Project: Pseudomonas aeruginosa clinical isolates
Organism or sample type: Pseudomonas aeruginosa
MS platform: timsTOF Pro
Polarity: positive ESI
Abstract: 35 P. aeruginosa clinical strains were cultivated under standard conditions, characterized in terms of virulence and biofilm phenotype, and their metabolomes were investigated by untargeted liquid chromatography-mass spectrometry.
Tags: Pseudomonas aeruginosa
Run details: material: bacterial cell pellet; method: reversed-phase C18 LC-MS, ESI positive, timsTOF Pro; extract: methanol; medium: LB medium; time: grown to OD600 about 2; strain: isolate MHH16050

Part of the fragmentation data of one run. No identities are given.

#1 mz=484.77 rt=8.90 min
top, > 60 %: [70.73, 214.91]
mid, 5–25 %: [71.72, 74.69, 84.58, 86.62, 98.48, 183.02, 210.93, 215.91]
low, ≤ 5 %: [72.72, 101.46, 116.34, 126.25, 169.07, 171.04, 229.86, 316.08, 418.40]

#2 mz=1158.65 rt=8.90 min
top, > 60 %: [70.73, 155.09, 283.91]
high, 25–60 %: [127.28, 185.98, 936.48, 1158.65]
mid, 5–25 %: [72.73, 86.62, 102.44, 141.19, 169.03, 182.99, 186.93, 196.95, 214.91, 228.87, 253.89, 255.87, 265.90, 284.91, 369.43, 397.66, 614.09, 715.56, 937.53, 1056.25, 1057.30]

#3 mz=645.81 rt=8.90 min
top, > 60 %: [70.73, 243.87]
high, 25–60 %: [86.62, 147.13, 155.09, 213.89, 214.91, 283.91]
mid, 5–25 %: [71.72, 72.73, 110.39, 127.28, 130.22, 141.20, 169.03, 185.03, 185.98, 226.86, 228.91, 229.85, 229.86, 244.87, 255.87, 397.66, 455.31, 545.74, 645.71, 645.89]

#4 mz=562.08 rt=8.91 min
top, > 60 %: [70.73]
high, 25–60 %: [262.89, 360.34]
mid, 5–25 %: [72.73, 198.96, 361.35]
low, ≤ 5 %: [71.72, 86.62, 98.48, 120.32, 126.25, 171.07, 194.94, 263.89]

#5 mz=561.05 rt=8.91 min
top, > 60 %: [70.73, 360.34]
high, 25–60 %: [262.89]
mid, 5–25 %: [72.73, 171.07, 194.94, 198.96, 263.89, 361.35]
low, ≤ 5 %: [71.72, 86.62, 98.48, 120.32, 126.25, 296.02]

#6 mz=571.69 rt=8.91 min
top, > 60 %: [70.73, 185.98]
high, 25–60 %: [72.73, 86.62, 127.28, 141.20, 155.09, 213.89]
mid, 5–25 %: [84.58, 87.57, 88.54, 102.44, 132.25, 169.03, 169.07, 182.98, 186.98, 196.95, 200.93, 229.86, 255.87, 283.91, 312.03, 397.66, 413.83, 414.34, 428.91, 497.95]

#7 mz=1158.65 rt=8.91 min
top, > 60 %: [155.09, 283.91]
high, 25–60 %: [70.73, 86.62, 1158.65]
mid, 5–25 %: [72.73, 102.44, 127.28, 141.19, 169.03, 182.98, 185.98, 255.87, 265.90, 284.91, 715.56, 835.06, 848.48, 936.48, 937.53, 1056.25]
low, ≤ 5 %: [196.95, 200.93, 228.87, 265.87, 285.92, 369.43, 1057.30]

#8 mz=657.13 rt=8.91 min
top, > 60 %: [70.73, 243.87]
high, 25–60 %: [86.62]
mid, 5–25 %: [72.73, 84.62, 110.39, 115.37, 129.28, 130.22, 147.13, 169.07, 196.95, 229.86, 244.87, 441.16]
low, ≤ 5 %: [57.84, 71.72, 84.58, 120.32, 136.20, 185.03, 185.98, 197.94, 212.94, 216.90, 310.08, 381.60, 657.13]

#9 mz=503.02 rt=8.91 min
top, > 60 %: [70.73]
high, 25–60 %: [86.62, 136.20, 214.91]
mid, 5–25 %: [72.73, 84.58, 101.46, 110.39, 116.34, 127.28, 147.10, 155.09, 169.07, 173.04, 180.97, 196.95, 215.91, 230.92, 269.94, 271.92, 291.94, 421.87]
low, ≤ 5 %: [91.53, 115.37, 118.32, 185.03, 210.93, 292.94]

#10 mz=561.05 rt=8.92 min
top, > 60 %: [360.34]
high, 25–60 %: [70.73, 262.89]
mid, 5–25 %: [72.73, 126.25, 171.07, 194.94, 198.96, 263.89, 361.35]
low, ≤ 5 %: [71.72, 86.62, 98.48, 167.06, 296.02, 362.36]

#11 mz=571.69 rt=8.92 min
top, > 60 %: [185.98]
high, 25–60 %: [70.73, 72.73, 86.62, 127.28, 155.09, 200.93, 213.89]
mid, 5–25 %: [55.84, 73.72, 84.58, 102.44, 132.26, 141.20, 169.03, 186.98, 283.91, 312.03, 369.43, 397.66, 413.83, 414.34, 497.95]
low, ≤ 5 %: [155.13, 182.98, 229.86, 298.93, 330.13]

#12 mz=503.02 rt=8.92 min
top, > 60 %: [70.73]
high, 25–60 %: [86.62, 136.20, 214.91]
mid, 5–25 %: [72.73, 84.58, 110.39, 116.34, 119.30, 127.27, 155.09, 169.07, 180.98, 271.92]
low, ≤ 5 %: [71.72, 91.53, 101.46, 129.24, 129.28, 171.04, 173.04, 196.95, 201.89, 215.92, 228.90, 269.94, 291.94, 310.08]
